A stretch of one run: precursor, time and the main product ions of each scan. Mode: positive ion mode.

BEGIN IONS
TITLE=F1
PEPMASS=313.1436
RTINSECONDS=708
91.0545 80
105.0278 4
149.0225 100
170.0836 4
187.0322 3
205.0835 31
239.0708 4
263.2360 4
269.0339 4
295.1907 3
296.1876 6
296.2272 4
313.1412 53
END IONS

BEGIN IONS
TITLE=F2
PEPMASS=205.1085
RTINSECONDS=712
65.0430 3
121.0283 7
127.9556 3
149.0233 100
163.9685 10
169.9676 4
170.9683 4
187.9961 5
END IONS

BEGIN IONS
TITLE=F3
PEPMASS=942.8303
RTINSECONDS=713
591.5468 2
603.5306 5
617.5259 2
617.5709 2
618.6522 2
629.5450 2
641.5635 2
643.5551 5
643.5856 2
643.6244 1
669.6110 2
784.6963 1
857.7057 1
882.7872 2
884.7748 2
925.8227 2
925.8558 3
942.8411 100
END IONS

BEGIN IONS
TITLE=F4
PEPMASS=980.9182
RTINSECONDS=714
135.1146 1
149.1313 1
163.1475 1
189.1630 1
203.1819 1
463.4281 1
566.5242 1
567.5356 1
599.5438 1
678.6442 1
681.6293 14
692.6507 1
693.6706 2
698.6602 7
706.6815 1
707.6813 1
963.8383 1
980.9138 100
END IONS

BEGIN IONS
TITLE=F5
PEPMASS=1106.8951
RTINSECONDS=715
603.5338 4
717.6825 7
729.6871 3
807.7242 4
1016.9698 3
1021.9151 78
1024.9441 4
1048.9376 6
1062.8884 4
1089.9774 5
1106.8934 100
END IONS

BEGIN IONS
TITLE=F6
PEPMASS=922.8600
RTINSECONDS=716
367.3372 3
369.3500 5
577.5139 6
621.5582 8
623.5740 100
649.5886 66
END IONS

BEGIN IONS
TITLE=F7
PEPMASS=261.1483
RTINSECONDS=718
79.0525 15
98.9764 100
134.0134 26
140.0010 20
141.0028 30
152.1092 21
158.0055 7
158.9984 28
159.0361 42
160.0345 21
201.0603 39
226.1882 33
242.9715 43
END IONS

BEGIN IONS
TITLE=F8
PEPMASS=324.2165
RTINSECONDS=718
88.1144 2
102.1271 3
121.0331 2
149.0214 54
149.1023 2
173.1270 3
181.0642 8
205.0869 28
223.1042 4
223.1155 7
237.1589 4
263.9901 3
264.0158 9
279.1566 46
282.1837 12
324.2195 100
END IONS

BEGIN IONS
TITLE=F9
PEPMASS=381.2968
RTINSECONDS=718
60.0822 3
102.1284 100
103.1313 40
END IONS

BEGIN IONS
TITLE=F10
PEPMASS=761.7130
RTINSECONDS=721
184.0736 35
185.0734 6
273.2562 1
287.2728 2
367.3350 5
369.3323 2
369.3521 7
395.3547 1
431.3931 1
473.4231 2
473.4436 4
485.4293 3
553.5135 2
607.5394 1
635.5649 1
743.6162 5
761.7150 100
END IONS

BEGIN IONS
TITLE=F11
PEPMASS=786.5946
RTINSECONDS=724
184.0722 12
601.5048 1
786.5964 100
END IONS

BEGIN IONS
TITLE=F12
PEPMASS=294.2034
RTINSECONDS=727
88.1133 5
157.0499 4
161.0954 100
168.0827 5
173.9760 5
175.1125 7
193.1332 5
203.1057 51
210.1235 5
211.1500 7
221.1175 67
234.0653 8
235.1690 20
238.1421 9
252.1336 6
252.1700 9
259.1218 6
277.1803 77
END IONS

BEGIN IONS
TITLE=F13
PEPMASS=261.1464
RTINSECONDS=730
88.1065 17
98.9762 100
139.9977 22
140.0050 47
141.0087 22
142.0371 29
159.0367 23
160.0066 31
160.0299 42
200.9439 26
201.0219 26
201.0329 9
242.9765 38
244.1946 38
END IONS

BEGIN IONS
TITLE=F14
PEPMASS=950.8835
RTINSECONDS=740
367.3383 4
369.3499 6
577.4986 3
603.5316 10
604.5397 3
605.5475 5
621.5653 3
623.5799 20
627.5363 8
649.5920 97
651.5333 10
651.6086 100
677.5481 3
677.6281 7
865.7082 3
868.7482 4
933.7798 5
933.8267 3
END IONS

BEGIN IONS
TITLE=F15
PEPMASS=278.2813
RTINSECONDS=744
98.9758 22
121.0297 3
149.0227 100
158.0116 50
205.0851 32
218.0356 3
218.0689 8
END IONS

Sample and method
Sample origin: Homo sapiens
Material: HuH-7_Lok liver cell line cells
Medium: delipidated serum DMEM
Genotype: PPP1R3B knockdown (shRNA)
Strain: HuH-7_Lok
Treatment: BSA-oleate
Dose: 200 µM oleate for 24 h
Project: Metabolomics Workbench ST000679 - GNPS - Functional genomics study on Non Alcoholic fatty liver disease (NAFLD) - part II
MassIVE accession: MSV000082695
